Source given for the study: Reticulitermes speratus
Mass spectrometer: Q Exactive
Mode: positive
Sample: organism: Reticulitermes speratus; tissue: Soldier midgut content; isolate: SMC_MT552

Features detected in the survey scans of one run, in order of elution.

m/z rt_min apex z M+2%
426.358 10.35 1.1e5 1 -
555.354 10.35 2.8e4 - -
281.247 10.35 2.4e4 - -
436.342 10.38 2.9e4 - -
359.891 10.41 2.5e4 - -
832.241 10.41 2.3e4 - -
653.415 10.44 3.1e4 - -
262.165 10.49 3.0e4 - -
349.997 10.49 2.3e4 - -
354.915 10.49 2.3e4 - -
318.153 10.53 3.8e4 - -
544.340 10.55 5.8e4 - -
746.564 10.55 2.2e4 - -
512.331 10.60 2.8e4 - -
223.148 10.63 1.2e5 - -
335.972 10.63 2.6e4 - -
335.222 10.63 2.3e4 - -
426.358 10.71 7.3e4 1 -
289.063 10.74 4.9e4 - -
318.944 10.77 3.3e4 - -
556.288 10.80 2.5e4 - -
394.329 10.87 3.9e4 - -
354.336 10.93 4.4e4 - -
332.279 10.93 3.8e4 - -
480.234 10.93 3.3e4 - -
546.356 10.93 2.6e4 - -
340.394 10.98 3.7e4 - -
297.242 10.98 2.4e4 - -
380.948 10.98 2.3e4 - -
697.441 11.04 2.5e4 - -
794.325 11.04 2.4e4 - -
373.285 11.06 8.0e4 1 -
502.293 11.06 5.6e4 - -
282.905 11.06 2.2e4 - -
513.843 11.10 2.6e4 - -
302.305 11.12 3.4e4 - -
370.332 11.12 2.4e4 - -
437.324 11.17 4.3e4 - -
510.328 11.17 4.3e4 - -
500.275 11.17 2.6e4 - -
415.342 11.20 4.9e4 - -
790.589 11.20 2.3e4 - -
422.290 11.24 2.3e4 - -
343.284 11.29 2.3e4 - -
471.379 11.32 9.0e4 - -
462.259 11.38 4.0e4 - -
429.282 11.38 2.7e4 - -
335.222 11.38 2.3e4 - -
425.914 11.38 2.3e4 - -
397.331 11.47 4.0e4 - -
446.291 11.53 4.9e4 - -
359.947 11.53 2.5e4 - -
482.288 11.53 2.3e4 - -
513.843 11.55 2.5e4 - -
323.957 11.55 2.4e4 - -
283.206 11.62 5.1e4 - -
287.889 11.62 2.2e4 - -
320.207 11.64 3.0e4 - -
960.597 11.67 2.2e4 - -
227.016 11.69 3.0e4 - -
548.334 11.72 5.0e4 - -
303.115 11.72 2.7e4 - -
409.306 11.74 8.7e4 - -
279.232 11.74 2.7e4 - -
502.293 11.74 2.4e4 - -
385.991 11.74 2.2e4 - -
433.306 11.76 1.1e5 - -
555.354 11.76 2.3e4 - -
400.342 11.88 6.9e4 - -
565.363 11.92 2.6e4 - -
478.293 12.00 1.1e5 1 -
552.270 12.00 6.2e4 1 -
278.248 12.04 8.5e4 - -
296.971 12.04 2.8e4 - -
424.327 12.04 2.5e4 - -
414.270 12.04 2.3e4 - -
235.190 12.04 2.3e4 - -
366.264 12.06 9.2e4 1 -
387.193 12.06 9.1e4 - -
371.219 12.06 6.2e4 1 -
494.250 12.06 5.0e4 - -
435.322 12.06 4.1e4 - -
429.282 12.06 3.5e4 - -
350.946 12.06 2.3e4 - -
401.262 12.09 5.7e4 - -
334.310 12.12 6.1e4 - -
496.340 12.12 3.7e4 - -
238.095 12.12 2.3e4 - -
471.379 12.14 5.2e4 - -
357.236 12.14 3.3e4 - -
304.266 12.17 4.5e4 - -
834.240 12.17 2.2e4 - -
350.060 12.23 5.2e4 - -
365.269 12.23 3.4e4 - -
790.589 12.23 3.4e4 - -
246.170 12.23 2.6e4 - -
550.252 12.27 2.5e4 - -
336.202 12.32 2.5e4 - -
301.216 12.32 2.2e4 - -
350.305 12.34 2.5e4 - -
262.069 12.34 2.3e4 - -
342.264 12.37 2.2e4 - -
346.984 12.39 2.3e4 - -
473.282 12.48 2.3e4 - -
659.514 12.48 2.2e4 - -
404.817 12.51 3.5e4 - -
287.889 12.51 2.7e4 - -
325.921 12.51 2.5e4 - -
358.995 12.51 2.2e4 - -
401.764 12.54 2.8e4 - -
452.873 12.54 2.5e4 - -
828.517 12.56 2.5e4 - -
343.284 12.56 2.4e4 - -
335.222 12.56 2.4e4 - -
288.955 12.56 2.2e4 - -
622.408 12.60 2.5e4 - -
432.281 12.62 2.3e4 - -
524.343 12.65 5.1e4 - -
341.905 12.65 2.5e4 - -
348.070 12.67 4.6e4 - -
529.299 12.67 2.2e4 - -
297.082 12.67 2.2e4 - -
273.221 12.70 2.6e4 - -
555.354 12.72 2.5e4 - -
278.248 12.76 2.9e4 - -
395.399 12.79 9.3e4 1 -
236.957 12.81 3.7e4 - -
832.241 12.81 3.3e4 1 51
357.877 12.81 2.5e4 - -
288.993 12.84 2.7e4 - -
335.222 12.88 2.3e4 - -
761.220 12.93 2.6e4 - -
556.442 12.93 2.6e4 - -
281.247 12.93 2.3e4 - -
304.266 12.95 4.0e4 - -
513.843 12.98 2.8e4 - -
299.258 13.03 3.1e4 - -
376.319 13.03 2.9e4 - -
512.416 13.06 2.7e4 - -
784.490 13.06 2.4e4 - -
359.947 13.06 2.2e4 - -
480.234 13.08 2.4e4 - -
294.149 13.08 2.2e4 - -
332.068 13.08 2.1e4 - -
454.293 13.11 5.0e4 - -
386.254 13.11 2.7e4 - -
430.244 13.11 2.3e4 - -
358.995 13.11 2.2e4 - -
269.063 13.13 4.8e4 - -
917.573 13.13 2.3e4 - -
304.266 13.19 4.0e4 - -
512.331 13.19 2.9e4 - -
468.390 13.19 2.5e4 - -
243.006 13.24 2.4e4 - -
833.242 13.24 2.3e4 - -
346.975 13.26 2.3e4 - -
424.363 13.33 2.9e4 - -
794.325 13.33 2.6e4 - -
702.537 13.35 3.6e4 - -
354.337 13.35 3.2e4 - -
480.158 13.38 6.4e4 - -
658.510 13.40 4.9e4 - -
385.235 13.40 4.0e4 - -
335.971 13.40 2.3e4 - -
401.209 13.43 5.7e4 1 -
463.131 13.43 2.9e4 - -
376.319 13.45 2.7e4 - -
615.487 13.45 2.3e4 - -
328.285 13.48 3.3e4 - -
443.298 13.52 5.6e4 - -
380.337 13.52 3.2e4 - -
438.342 13.52 2.4e4 - -
526.432 13.54 5.4e4 - -
482.405 13.57 5.0e4 - -
385.306 13.60 5.3e4 - -
355.876 13.60 3.9e4 - -
357.877 13.60 2.8e4 - -
382.839 13.60 2.4e4 - -
388.844 13.60 2.2e4 - -
336.311 13.63 4.9e4 - -
454.293 13.63 4.9e4 - -
746.563 13.63 3.9e4 - -
724.439 13.63 2.8e4 - -
555.854 13.63 2.3e4 - -
560.311 13.66 2.9e4 - -
784.490 13.66 2.8e4 - -
565.363 13.66 2.6e4 - -
544.338 13.69 5.5e4 - -
365.867 13.69 2.8e4 - -
349.997 13.69 2.4e4 - -
319.284 13.69 2.4e4 - -
527.435 13.69 2.2e4 - -
408.293 13.71 3.6e4 - -
424.278 13.73 2.4e4 - -
304.230 13.76 4.1e4 - -
474.136 13.76 2.2e4 - -
292.284 13.79 6.1e4 - -
687.202 13.79 3.1e4 - -
703.540 13.79 2.3e4 - -
433.841 13.79 2.3e4 - -
